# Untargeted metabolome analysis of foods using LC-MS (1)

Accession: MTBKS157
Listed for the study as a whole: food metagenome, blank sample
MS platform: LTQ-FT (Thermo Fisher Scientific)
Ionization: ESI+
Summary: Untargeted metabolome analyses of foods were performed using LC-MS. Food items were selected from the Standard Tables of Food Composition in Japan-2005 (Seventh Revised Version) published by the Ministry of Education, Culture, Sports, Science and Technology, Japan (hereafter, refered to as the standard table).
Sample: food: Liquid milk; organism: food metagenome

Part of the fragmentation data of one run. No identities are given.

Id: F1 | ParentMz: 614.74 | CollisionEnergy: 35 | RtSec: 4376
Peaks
211.0671,338
253.0283,468
317.1962,255
318.9578,282
344.0177,369
360.2167,487
360.9062,273
361.9411,1000
363.1373,955
465.2087,572
467.3777,394
488.1734,378
527.5475,607
568.1356,757
579.5187,347
591.1294,244
596.1705,862
597.4364,569

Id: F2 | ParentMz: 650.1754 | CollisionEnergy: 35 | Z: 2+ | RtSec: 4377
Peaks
398.1842,31
524.2845,1000

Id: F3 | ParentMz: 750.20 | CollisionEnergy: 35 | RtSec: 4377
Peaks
327.2234,480
499.4272,538
654.2765,1000
674.6957,226
733.4805,203

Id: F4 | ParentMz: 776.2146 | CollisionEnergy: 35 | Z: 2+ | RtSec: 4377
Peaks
299.2498,1000
342.2079,352
464.5399,240
555.3725,319
561.3154,359
720.9775,429
730.0985,240

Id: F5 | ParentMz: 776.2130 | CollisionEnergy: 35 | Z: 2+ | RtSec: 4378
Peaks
419.3793,87
437.6302,97
506.8151,765
524.1085,1000
526.6202,278
542.3500,261
564.3110,78
577.0213,260
601.9494,298
683.9873,158
735.7126,392
742.7336,310
757.9459,422
769.7375,441
1529.8951,217

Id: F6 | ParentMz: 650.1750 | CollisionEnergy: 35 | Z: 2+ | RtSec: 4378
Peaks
397.8883,37
524.1237,1000

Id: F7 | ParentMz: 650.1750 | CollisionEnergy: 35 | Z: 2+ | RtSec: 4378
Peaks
398.1533,39
524.0720,1000
524.7602,342

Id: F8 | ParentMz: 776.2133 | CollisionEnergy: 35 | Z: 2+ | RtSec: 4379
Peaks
436.3365,341
473.0992,771
488.1265,522
499.4211,555
716.4222,1000
757.2687,310
1533.6622,675

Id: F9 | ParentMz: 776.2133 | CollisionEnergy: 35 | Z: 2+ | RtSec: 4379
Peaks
234.2337,461
507.1075,426
524.2858,218
525.0637,296
541.7477,311
565.2607,864
604.8758,292
632.1407,442
655.5721,1000
656.2965,285
716.4071,287
731.2438,574
741.2955,490
758.9976,816
760.0519,465
778.7044,704
1100.8149,443
1503.2006,254

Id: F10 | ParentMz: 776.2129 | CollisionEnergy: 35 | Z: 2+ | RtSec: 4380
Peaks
704.4775,215
745.5992,1000
757.9431,398

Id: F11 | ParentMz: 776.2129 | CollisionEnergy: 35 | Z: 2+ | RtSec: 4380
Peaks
470.1171,51
505.0107,93
506.9103,1000
523.1275,143
523.8525,204
524.9410,58
564.3622,249
567.3985,407
595.6853,157
650.7944,152
714.4564,136
737.9518,214
758.0082,80
759.0897,380
778.1013,72
805.8811,116
1438.4154,58

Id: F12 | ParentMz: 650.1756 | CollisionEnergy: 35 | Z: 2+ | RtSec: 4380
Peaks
397.9550,24
524.3207,1000

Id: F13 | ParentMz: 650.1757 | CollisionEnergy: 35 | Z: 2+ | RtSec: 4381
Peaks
398.0876,45
524.0589,1000

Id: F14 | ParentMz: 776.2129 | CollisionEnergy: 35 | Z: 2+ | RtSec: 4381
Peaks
389.1451,173
461.2183,173
525.2159,1000
575.4145,308
583.1696,198
645.6608,252
651.4129,575
655.2562,161
656.1621,235
712.9825,276
720.5513,296
731.2687,247
738.7081,234
757.6963,211
758.8026,994
760.2584,255
1174.9518,370
1532.3820,296

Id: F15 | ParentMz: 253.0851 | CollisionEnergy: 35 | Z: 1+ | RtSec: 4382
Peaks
114.9060,61
129.0647,181
150.9921,1000
152.0405,23
179.0517,25
194.1455,41
197.2174,21
209.1093,21
210.1860,22
211.1641,36
225.1315,114
226.1116,33
238.1208,260
238.9691,21
251.2273,39

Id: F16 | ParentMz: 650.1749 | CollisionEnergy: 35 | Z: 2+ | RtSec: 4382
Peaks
398.0369,50
524.1511,1000

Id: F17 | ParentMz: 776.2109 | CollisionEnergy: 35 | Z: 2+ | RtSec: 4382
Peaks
461.0095,37
468.2438,127
507.2448,267
524.6956,540
650.5538,203
656.5398,79
662.8441,95
717.1265,140
733.8845,271
738.7007,131
758.9224,1000
763.4683,414
911.5691,73
1054.6403,161
1131.6213,235

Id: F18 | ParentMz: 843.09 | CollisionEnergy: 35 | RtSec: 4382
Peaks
280.1202,23
338.0270,37
389.0762,117
394.2188,37
439.9897,85
572.6675,48
589.0948,558
589.8893,1000
591.1821,248
678.7641,76
683.8370,132
716.3863,167
766.7541,146
799.0408,98
806.6529,149
807.3098,23

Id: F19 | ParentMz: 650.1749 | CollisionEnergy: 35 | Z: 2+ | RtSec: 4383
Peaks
524.5197,1000
525.1973,144

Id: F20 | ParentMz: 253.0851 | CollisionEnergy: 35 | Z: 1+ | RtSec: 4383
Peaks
106.9016,35
128.9978,150
151.0511,1000
152.0396,102
167.1033,32
178.9077,102
182.1044,26
184.9124,90
185.8277,34
197.0985,108
225.1341,98
238.1454,262
239.1481,29

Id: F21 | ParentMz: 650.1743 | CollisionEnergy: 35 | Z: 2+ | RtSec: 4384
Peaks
524.5887,1000

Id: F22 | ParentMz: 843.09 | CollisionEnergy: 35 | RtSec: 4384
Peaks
325.2219,246
481.1179,286
709.1462,543
770.3392,173
779.4617,1000
792.8562,632
800.8974,484

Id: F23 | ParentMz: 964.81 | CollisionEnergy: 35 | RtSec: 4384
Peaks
569.3292,286
695.0551,376
712.6497,1000
742.5229,558
926.4359,161

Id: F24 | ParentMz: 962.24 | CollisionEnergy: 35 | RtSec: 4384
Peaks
497.2011,631
512.9529,895
565.3865,467
583.5167,1000
592.3879,484
617.0823,893
630.7062,381
800.4029,174
859.6185,409
944.4680,183
945.3233,212

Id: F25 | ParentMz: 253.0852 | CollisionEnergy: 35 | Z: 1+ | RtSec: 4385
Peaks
129.0625,191
151.0161,1000
152.0033,101
154.0268,34
167.0415,70
168.0305,22
178.8921,30
185.1950,26
190.0126,34
197.1672,68
225.1288,140
238.2046,189
238.9793,21

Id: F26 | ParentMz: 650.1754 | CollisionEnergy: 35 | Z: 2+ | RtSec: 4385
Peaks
524.4986,1000
525.1469,120

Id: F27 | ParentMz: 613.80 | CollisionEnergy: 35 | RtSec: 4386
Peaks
247.0048,43
309.0695,94
314.8365,139
317.1453,66
333.8929,113
342.1589,59
344.1984,69
359.3057,109
361.0142,1000
362.2191,271
401.7578,57
417.3602,50
486.8712,298
567.3928,634
568.2552,180
594.9196,553
596.0156,409
597.1032,50

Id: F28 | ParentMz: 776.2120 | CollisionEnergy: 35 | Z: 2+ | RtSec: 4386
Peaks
265.0302,155
436.9642,163
507.1627,460
508.0343,140
524.8751,1000
525.6578,462
651.4805,619
729.8971,456
759.1293,512
913.5256,213
1218.5330,261

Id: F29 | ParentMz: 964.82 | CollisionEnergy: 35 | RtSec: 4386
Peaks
479.0946,567
578.2082,198
624.0400,316
666.5582,350
712.2914,1000
803.5560,787
867.1585,328
918.2993,370
950.2846,247

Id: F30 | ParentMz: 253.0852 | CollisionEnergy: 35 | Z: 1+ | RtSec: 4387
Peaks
103.0145,34
128.8616,80
150.9728,1000
151.8838,166
152.9235,27
225.1400,48
226.1065,50
238.1264,179
239.1918,85

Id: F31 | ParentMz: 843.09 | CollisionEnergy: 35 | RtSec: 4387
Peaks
337.2126,225
421.3480,161
505.4351,187
538.8241,51
589.3294,257
590.2073,1000
591.3316,364
600.0965,31
617.6818,61
637.3615,76
707.2968,324
715.3350,131
776.9313,46
777.6640,71
796.2120,71
806.2037,265
820.1288,176

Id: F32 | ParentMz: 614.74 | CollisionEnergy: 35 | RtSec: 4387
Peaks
207.2320,82
315.1471,161
316.1669,111
317.0961,210
334.7774,118
339.8473,76
361.0743,452
362.0297,805
363.0242,1000
415.3075,123
444.7789,99
487.9216,80
512.4932,105
568.0966,680
569.2317,303
596.1099,497
597.0652,203
604.9987,80

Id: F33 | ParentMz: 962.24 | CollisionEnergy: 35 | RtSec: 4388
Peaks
648.0289,872
709.6889,520
797.6699,1000
831.5763,668
947.4958,982

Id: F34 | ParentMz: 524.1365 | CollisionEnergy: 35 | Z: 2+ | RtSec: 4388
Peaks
398.3235,1000
418.3505,33

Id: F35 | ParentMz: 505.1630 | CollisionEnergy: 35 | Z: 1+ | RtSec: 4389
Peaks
253.1016,1000

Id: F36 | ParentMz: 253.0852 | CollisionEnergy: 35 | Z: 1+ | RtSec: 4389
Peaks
128.9942,132
129.9337,33
150.9575,1000
151.9513,185
167.1066,40
191.0972,35
197.1145,45
198.1186,29
210.9495,32
225.0980,75
226.1689,46
238.0546,183
239.2060,70

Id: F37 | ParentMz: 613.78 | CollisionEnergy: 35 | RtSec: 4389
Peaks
284.9894,44
295.2581,43
315.2135,185
344.2812,260
360.0428,79
361.0516,1000
362.1255,262
483.4565,66
487.0809,245
487.7961,241
523.3829,94
524.7857,64
567.3917,141
568.4865,100
583.1688,40
595.1235,228
596.1243,194
605.4797,181

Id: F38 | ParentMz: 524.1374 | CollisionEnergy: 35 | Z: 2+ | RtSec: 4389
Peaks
398.3474,1000
418.2448,23

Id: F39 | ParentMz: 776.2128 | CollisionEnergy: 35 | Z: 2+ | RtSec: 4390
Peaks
353.0859,84
433.9639,124
506.9270,1000
523.2040,99
524.3050,169
524.9816,621
526.1039,194
540.4089,307
542.9891,109
565.3773,83
648.9168,315
656.3167,191
688.0775,93
730.9057,271
758.8947,615
760.0735,714
1026.6581,103
1390.1338,177

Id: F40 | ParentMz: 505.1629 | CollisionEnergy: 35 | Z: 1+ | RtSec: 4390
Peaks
253.1937,1000

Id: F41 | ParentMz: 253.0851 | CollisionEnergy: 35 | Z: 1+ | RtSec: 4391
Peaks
129.0402,100
151.0277,1000
151.9842,240
185.0459,31
225.0652,85
226.1405,38
238.1556,228
250.9540,31

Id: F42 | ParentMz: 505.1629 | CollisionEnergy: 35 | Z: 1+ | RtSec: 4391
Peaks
253.1279,1000
254.1291,933
487.8574,48

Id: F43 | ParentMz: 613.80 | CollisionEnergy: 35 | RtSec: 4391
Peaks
315.1680,219
316.0930,324
344.1173,279
361.0354,1000
362.1737,542
391.4385,216
405.0822,102
425.1448,109
426.7689,94
481.3864,105
487.1097,354
566.6237,141
567.4587,681
568.4987,139
584.8124,135
594.7005,369
595.7271,436
600.3136,112

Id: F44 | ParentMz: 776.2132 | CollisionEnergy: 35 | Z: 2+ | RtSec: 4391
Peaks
257.1503,135
461.0597,61
462.2093,171
483.2440,183
506.7700,887
508.1024,183
525.0208,824
526.0020,512
561.3967,75
651.3500,1000
656.2940,110
717.2479,70
730.8408,128
731.8842,336
741.0782,75
758.7133,300
759.8055,413
1037.1351,362

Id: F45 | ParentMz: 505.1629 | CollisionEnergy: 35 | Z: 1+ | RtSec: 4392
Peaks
253.1327,1000

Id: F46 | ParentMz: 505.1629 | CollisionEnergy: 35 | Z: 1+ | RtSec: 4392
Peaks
209.2143,35
234.9237,48
253.2057,1000
254.1639,875
396.3882,49
400.0388,90
406.2379,77
428.9796,44
447.0471,24
448.0766,71
463.3581,27
470.2934,48
487.5271,28

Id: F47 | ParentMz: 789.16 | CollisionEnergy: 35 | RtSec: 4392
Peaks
324.0205,137
375.2166,162
519.6697,274
535.9701,379
537.1769,1000
542.4003,102
557.9149,87
605.1662,377
643.4030,151
663.5765,557
708.4887,230
710.6820,156
713.0153,347
723.8985,238
745.4830,58
766.4625,57
769.9616,156
771.2405,309

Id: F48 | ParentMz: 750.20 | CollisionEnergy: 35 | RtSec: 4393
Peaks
252.9792,118
265.2811,148
333.9059,104
351.2733,191
417.2267,261
452.2560,733
467.3604,361
497.0624,279
498.0930,1000
507.4169,111
614.3990,210
621.0257,447
654.1663,89
664.3461,185
705.7906,133
719.7145,396
731.9269,426
742.1080,140

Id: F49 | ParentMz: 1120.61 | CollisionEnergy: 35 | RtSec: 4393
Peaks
912.9827,431
1111.2844,1000

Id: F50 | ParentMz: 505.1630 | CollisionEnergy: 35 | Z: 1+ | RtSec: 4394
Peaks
253.0570,1000
254.1712,663
465.0877,24
489.8179,61
496.3890,44

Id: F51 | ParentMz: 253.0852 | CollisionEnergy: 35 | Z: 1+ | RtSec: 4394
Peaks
129.0439,98
129.9982,114
140.9638,32
143.1837,27
148.0910,49
151.0233,870
151.9738,1000
152.9008,248
185.0033,56
186.2144,102
197.0456,49
198.0352,128
226.1191,135
227.1999,114
237.2752,62
238.1860,28
239.0485,290
240.2375,324

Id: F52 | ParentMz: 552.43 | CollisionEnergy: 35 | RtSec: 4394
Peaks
183.8154,263
253.1800,276
298.1834,101
315.0942,166
342.1061,318
388.9053,187
435.0912,1000
461.7781,406
478.2995,176
506.5947,132
507.1956,176
534.5460,894

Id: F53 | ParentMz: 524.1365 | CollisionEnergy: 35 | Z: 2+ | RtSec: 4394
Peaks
398.3792,1000

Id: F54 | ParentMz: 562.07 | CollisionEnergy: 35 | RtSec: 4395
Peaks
247.2902,336
251.8875,484
291.2286,393
328.9647,292
360.3962,285
390.6770,1000
445.8855,303
458.5152,496
489.3326,247
490.4915,396
504.4346,293
511.2071,291
526.1673,448
531.2608,483
543.0626,340
544.2905,795
547.2051,727
552.1336,548

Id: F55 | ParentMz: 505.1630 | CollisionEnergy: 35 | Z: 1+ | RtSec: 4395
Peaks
195.1983,21
210.2458,86
241.0935,69
253.1276,602
254.1418,1000
255.1364,698
365.1597,151
374.9828,25
405.2840,89
432.4046,40
433.2765,34
444.4419,21
447.1154,51
461.2505,139
471.6832,61
479.1945,21
489.3144,426

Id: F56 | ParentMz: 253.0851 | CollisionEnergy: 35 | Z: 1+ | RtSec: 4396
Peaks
123.8571,82
129.0918,161
130.0974,198
150.9584,1000
152.0017,926
152.9427,260
153.9795,72
168.0802,76
170.1376,51
180.1154,112
184.0732,51
185.0638,89
198.0622,159
199.1413,132
226.1681,194
237.1472,90
239.1321,457
240.2200,85

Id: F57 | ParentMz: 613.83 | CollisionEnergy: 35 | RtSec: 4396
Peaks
252.9053,233
315.2329,195
343.2293,547
344.2795,474
361.2249,1000
362.2786,363
410.4938,513
441.2680,244
505.3286,183
550.3606,132
567.0380,548
568.4252,227
571.7811,289
577.1269,146
595.0701,750
596.2210,284

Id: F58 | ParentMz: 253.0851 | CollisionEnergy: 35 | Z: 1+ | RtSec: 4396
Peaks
103.0928,22
129.1243,94
151.0056,1000
151.9981,88
154.1745,21
180.1609,23
184.9554,24
197.1301,49
225.2348,120
237.9351,144
239.1339,59

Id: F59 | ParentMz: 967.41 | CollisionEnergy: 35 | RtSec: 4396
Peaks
461.2159,1000
714.7167,530
887.7499,328
921.0724,645
931.7271,532

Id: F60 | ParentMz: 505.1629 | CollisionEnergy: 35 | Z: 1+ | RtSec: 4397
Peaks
253.1018,754
254.1207,1000
255.1714,622
299.2480,62
324.9934,50
369.0950,59
375.2634,62
383.3660,67
387.3360,91
434.9413,59
452.4064,51
461.2323,68
463.1542,58
465.8466,79
478.4573,46
488.1459,55
489.4113,122
496.7839,54
